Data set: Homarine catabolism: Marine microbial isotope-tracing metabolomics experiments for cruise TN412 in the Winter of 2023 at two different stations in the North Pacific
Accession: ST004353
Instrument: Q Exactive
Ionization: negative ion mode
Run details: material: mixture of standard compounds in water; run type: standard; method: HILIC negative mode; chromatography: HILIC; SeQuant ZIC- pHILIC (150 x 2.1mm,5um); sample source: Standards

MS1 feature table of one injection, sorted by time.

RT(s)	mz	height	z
1086	161.083	3.6e4	-
1086	240.935	3.4e4	-
1086	305.897	2.9e4	-
1086	191.093	2.5e4	-
1087	164.046	4.3e4	-
1087	216.089	3.8e4	-
1087	169.098	3.1e4	-
1087	67.029	5.6e4	-
1087	254.425	4.6e4	-
1087	221.937	4.2e4	-
1087	190.073	4.0e4	-
1087	230.955	4.0e4	-
1087	110.043	3.1e4	-
1088	150.067	1.4e5	-
1088	125.035	6.4e4	-
1088	161.046	6.0e4	-
1088	146.072	5.8e4	-
1088	173.046	4.3e4	-
1088	145.973	3.9e4	-
1089	82.029	1.9e5	-
1089	66.009	1.7e5	-
1089	131.035	1.6e5	-
1089	61.036	6.2e4	-
1089	111.019	5.9e4	-
1089	264.413	4.6e4	-
1089	100.039	3.3e4	-
1089	211.278	3.2e4	-
1090	283.630	4.0e4	-
1090	166.952	3.9e4	-
1090	173.977	3.6e4	-
1091	118.926	3.6e4	-
1091	157.011	3.5e4	-
1091	156.942	2.7e4	-
1091	226.902	2.6e4	-
1092	174.974	4.8e4	-
1092	96.969	4.4e4	-
1092	151.039	4.3e4	-
1092	119.060	3.4e4	-
1093	146.024	4.4e4	-
1093	134.984	3.1e4	-
1094	148.961	1.6e5	-
1094	145.123	2.3e4	-
1095	112.984	2.6e4	-
1096	187.958	5.9e4	-
1096	212.017	4.4e4	-
1096	78.918	3.0e4	-
1097	243.434	4.1e4	-
1097	207.948	3.9e4	-
1098	61.115	1.6e5	-
1098	257.948	4.6e4	-
1098	199.170	2.9e4	-
1099	61.017	1.7e5	-
1099	134.960	3.2e4	-
1100	255.424	3.5e4	-
1100	61.027	6.3e4	-
1100	354.882	2.7e4	-
1101	253.925	5.6e4	-
1101	67.029	4.3e4	-
1101	238.949	2.8e4	-
1102	122.035	2.0e5	-
1102	134.035	1.9e5	-
1102	82.029	1.8e5	-
1102	118.040	1.7e5	-
1102	157.051	1.4e5	-
1102	133.051	1.3e5	-
1102	171.067	1.3e5	-
1102	186.078	1.1e5	-
1102	98.024	1.0e5	-
1102	111.055	9.0e4	-
1102	116.024	8.8e4	-
1102	162.067	8.7e4	-
1102	149.046	8.6e4	-
1102	230.955	5.8e4	-
1102	108.056	5.5e4	-
1102	137.035	5.0e4	-
1102	221.943	4.4e4	-
1102	221.439	4.1e4	-
1102	102.055	3.6e4	-
1102	100.039	3.2e4	-
1103	143.107	1.4e5	-
1103	263.912	6.7e4	-
1103	208.949	5.9e4	-
1104	134.071	3.7e4	-
1105	150.959	3.8e4	-
1105	207.953	2.8e4	-
1105	222.444	2.3e4	-
1106	90.009	1.5e5	-
1106	96.008	4.2e4	-
1106	123.986	2.4e4	-
1107	312.897	5.4e4	-
1107	173.977	3.3e4	-
1108	415.863	3.2e4	-
1108	264.413	2.8e4	-
1109	256.922	4.0e4	-
1109	257.422	3.0e4	-
1109	115.003	3.0e4	-
1110	158.963	4.7e4	-
1112	61.002	1.2e5	-
1112	141.001	1.0e5	-
1113	139.937	3.4e4	-
